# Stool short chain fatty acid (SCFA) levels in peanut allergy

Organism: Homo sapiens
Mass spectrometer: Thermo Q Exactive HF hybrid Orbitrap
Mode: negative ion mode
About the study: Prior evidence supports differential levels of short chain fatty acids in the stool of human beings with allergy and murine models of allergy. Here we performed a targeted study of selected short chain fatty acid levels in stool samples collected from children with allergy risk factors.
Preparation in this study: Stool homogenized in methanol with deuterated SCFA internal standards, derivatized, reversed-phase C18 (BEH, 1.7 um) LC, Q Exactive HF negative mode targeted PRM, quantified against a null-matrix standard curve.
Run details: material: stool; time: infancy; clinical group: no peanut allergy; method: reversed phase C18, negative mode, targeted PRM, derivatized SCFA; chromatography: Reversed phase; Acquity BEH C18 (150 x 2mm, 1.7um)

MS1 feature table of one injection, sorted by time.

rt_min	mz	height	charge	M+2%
8.56	196.9462	1.2e4	-	-
8.56	331.1552	5.2e3	-	-
8.56	255.1238	4.9e3	-	-
8.56	207.9839	4.4e3	-	-
8.56	417.9251	5.0e3	-	-
8.56	171.8310	4.1e3	-	-
8.56	390.8745	3.6e3	-	-
8.56	222.8989	5.5e3	-	-
8.56	435.1635	4.5e3	-	-
8.57	257.8191	4.0e3	-	-
8.58	190.9466	5.6e3	-	-
8.58	290.8986	4.2e3	-	-
8.58	322.8931	3.6e3	-	-
8.59	248.8884	4.0e3	-	-
8.59	195.0599	3.6e3	-	-
8.60	279.6142	5.1e3	-	-
8.60	372.9018	8.7e3	-	-
8.61	297.1166	4.3e3	-	-
8.61	268.8684	4.1e3	-	-
8.61	154.9319	3.9e3	-	-
8.61	488.0996	3.6e3	-	-
8.61	265.8899	1.1e4	-	-
8.61	229.1078	3.8e3	-	-
8.62	169.8327	1.1e4	-	-
8.62	352.8722	5.6e3	-	-
8.62	444.8911	4.6e3	-	-
8.62	261.9197	3.6e3	-	-
8.62	223.9018	6.5e3	-	-
8.63	187.9337	4.2e3	-	-
8.63	256.8895	4.1e3	-	-
8.63	324.9426	3.7e3	-	-
8.63	212.1003	4.6e3	-	-
8.63	255.8220	4.2e3	-	-
8.64	174.9964	6.5e3	-	-
8.64	411.8936	6.3e3	-	-
8.64	314.8508	4.6e3	-	-
8.64	313.1650	3.8e3	-	-
8.64	221.9207	1.2e4	-	-
8.64	235.9901	9.1e3	-	-
8.64	209.8333	4.6e3	-	-
8.64	342.8728	3.8e3	-	-
8.65	219.9229	2.3e4	-	-
8.65	232.7637	1.2e4	-	-
8.65	487.9917	7.0e3	-	-
8.65	157.8714	6.7e3	-	-
8.65	223.9180	4.6e3	-	-
8.65	214.8789	4.6e3	-	-
8.65	230.7660	9.9e3	-	-
8.65	319.8877	4.2e3	-	-
8.66	456.1275	1.7e4	1	-
8.66	234.7612	9.9e3	-	-
8.66	157.8713	6.2e3	-	-
8.66	160.9818	3.7e3	-	-
8.66	499.0834	8.9e3	-	-
8.66	166.9259	5.9e3	-	-
8.66	227.9815	5.4e3	-	-
8.67	491.0701	1.8e4	1	-
8.67	485.0830	1.5e4	-	-
8.67	489.0312	9.7e3	-	-
8.67	304.9175	8.6e3	-	-
8.67	494.0253	6.9e3	-	-
8.67	497.0314	4.2e3	-	-
8.67	184.8949	4.2e3	-	-
8.67	393.8495	4.1e3	-	-
8.67	487.0831	9.6e3	-	-
8.67	495.0333	8.7e3	-	-
8.67	471.0583	5.0e3	-	-
8.67	278.9215	4.4e3	-	-
8.67	441.0776	4.3e3	-	-
8.67	481.0413	4.3e3	-	-
8.67	336.8908	3.9e3	-	-
8.67	157.0860	3.7e3	-	-
8.68	485.0733	1.5e4	-	-
8.68	472.0835	1.3e4	-	-
8.68	196.9463	1.3e4	-	-
8.68	234.0519	1.0e4	-	-
8.68	477.0753	6.3e3	-	-
8.68	491.0265	4.9e3	-	-
8.68	310.1601	3.7e3	-	-
8.68	488.9997	1.0e4	-	-
8.68	493.0671	4.7e3	-	-
8.68	253.9035	4.2e3	-	-
8.68	437.8485	5.3e3	-	-
8.69	447.2215	5.0e3	-	-
8.69	386.8625	5.3e3	-	-
8.70	387.2455	8.2e3	-	-
8.70	254.9056	4.4e3	-	-
8.70	241.1322	5.6e3	-	-
8.70	180.9228	4.4e3	-	-
8.71	173.1175	4.7e3	-	-
8.71	325.0965	3.7e3	-	-
8.71	287.9127	3.7e3	-	-
8.71	212.1004	7.1e3	-	-
8.71	451.2703	5.6e3	-	-
8.71	343.8936	3.9e3	-	-
8.71	179.0342	3.8e3	-	-
8.71	180.8121	3.7e3	-	-
8.72	463.1223	2.3e4	1	-
8.72	485.1041	6.9e3	-	-
8.72	288.9365	6.0e3	-	-
